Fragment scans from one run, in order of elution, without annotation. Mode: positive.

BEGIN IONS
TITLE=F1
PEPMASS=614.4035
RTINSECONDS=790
133.101 5
159.081 5
161.096 4
171.081 6
171.116 7
175.076 6
197.097 5
197.136 6
199.111 6
207.116 4
207.171 9
211.110 10
221.131 6
225.125 12
227.106 18
237.125 7
239.104 8
239.136 4
239.175 8
249.162 10
253.121 14
255.136 6
267.173 61
277.158 20
285.182 8
295.168 100
296.170 9
313.178 33
355.194 6
END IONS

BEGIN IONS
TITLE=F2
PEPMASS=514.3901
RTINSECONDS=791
161.132 5
191.179 25
201.165 6
205.195 5
247.168 9
323.328 8
419.332 10
437.339 100
438.344 19
479.355 13
480.356 4
497.356 30
498.372 9
514.391 12
END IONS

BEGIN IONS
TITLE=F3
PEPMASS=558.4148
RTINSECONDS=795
109.099 6
121.099 5
313.178 6
363.303 21
364.309 4
403.331 22
421.342 14
423.321 9
463.355 22
464.368 5
481.365 100
482.366 19
523.398 5
END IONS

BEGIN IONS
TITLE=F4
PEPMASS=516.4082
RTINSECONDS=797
95.086 6
109.101 14
121.098 7
135.121 10
137.134 5
147.116 6
149.132 5
161.136 5
163.114 6
163.148 7
187.150 6
189.165 12
191.143 6
191.180 20
203.178 11
205.201 8
217.164 6
217.192 8
219.138 5
241.200 6
337.287 5
393.347 7
403.324 7
421.343 79
421.402 5
422.347 12
438.343 22
439.354 100
440.362 18
481.369 39
482.353 7
498.372 7
499.385 65
500.361 10
500.383 9
500.400 9
END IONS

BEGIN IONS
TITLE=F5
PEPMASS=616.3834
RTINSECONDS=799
109.101 6
159.081 7
161.059 7
173.096 4
175.073 6
197.094 7
199.109 4
225.134 6
235.106 5
237.124 6
239.106 10
239.142 4
239.184 5
249.164 9
253.123 5
267.172 25
277.157 30
278.167 4
295.169 100
296.170 12
313.175 28
314.182 6
327.195 4
337.179 11
355.190 15
END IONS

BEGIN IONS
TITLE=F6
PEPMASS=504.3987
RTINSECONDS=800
109.100 7
123.117 4
149.133 4
157.123 4
189.163 5
191.177 6
397.311 4
409.351 4
426.349 5
427.350 7
437.336 10
451.348 5
455.349 19
469.364 21
487.376 100
488.374 17
504.399 19
END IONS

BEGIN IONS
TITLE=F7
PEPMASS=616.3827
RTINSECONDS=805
121.102 5
159.081 5
207.117 6
211.107 6
221.132 4
225.126 8
227.107 5
237.127 13
249.163 8
253.118 6
253.156 5
267.171 26
273.111 7
277.157 29
295.168 100
296.172 12
313.177 26
327.192 6
337.178 15
355.188 20
END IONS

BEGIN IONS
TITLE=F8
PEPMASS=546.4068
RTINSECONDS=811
139.073 12
167.070 9
185.080 100
186.085 5
203.092 4
245.102 29
313.274 4
357.225 12
393.282 4
465.326 8
469.352 6
529.374 5
END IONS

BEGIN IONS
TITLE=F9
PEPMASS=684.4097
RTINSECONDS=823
107.084 4
145.101 6
161.094 16
175.076 5
179.142 28
189.090 7
195.115 5
225.129 4
227.104 8
237.167 6
241.125 4
247.150 8
249.119 9
251.108 4
251.140 7
265.156 20
275.136 14
283.167 16
293.152 53
294.154 4
311.162 100
312.165 14
371.183 7
393.201 5
411.219 4
489.301 5
507.309 6
607.358 14
END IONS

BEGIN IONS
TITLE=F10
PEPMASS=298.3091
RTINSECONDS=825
85.095 11
226.050 8
228.793 11
282.240 5
298.312 100
END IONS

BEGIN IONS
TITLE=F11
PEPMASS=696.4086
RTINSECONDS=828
107.049 22
133.101 5
145.099 6
161.094 15
175.074 5
187.074 5
189.091 8
191.142 53
191.178 4
201.093 6
223.112 5
227.105 6
237.160 7
247.146 7
251.101 5
251.138 5
265.155 26
275.136 11
283.165 13
293.151 54
294.155 5
311.163 100
312.166 12
353.169 6
371.184 5
519.304 6
619.360 18
620.358 5
END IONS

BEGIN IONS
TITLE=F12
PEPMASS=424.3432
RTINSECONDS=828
135.115 7
161.095 8
179.106 100
180.109 8
191.178 7
197.117 7
407.313 71
408.315 15
END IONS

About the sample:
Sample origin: Euphorbia abdelkuri
MS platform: maXis
Material: whole plant, pooled specimens
Setting: botanical garden greenhouse
Extract: ethyl acetate then acetonitrile
Method: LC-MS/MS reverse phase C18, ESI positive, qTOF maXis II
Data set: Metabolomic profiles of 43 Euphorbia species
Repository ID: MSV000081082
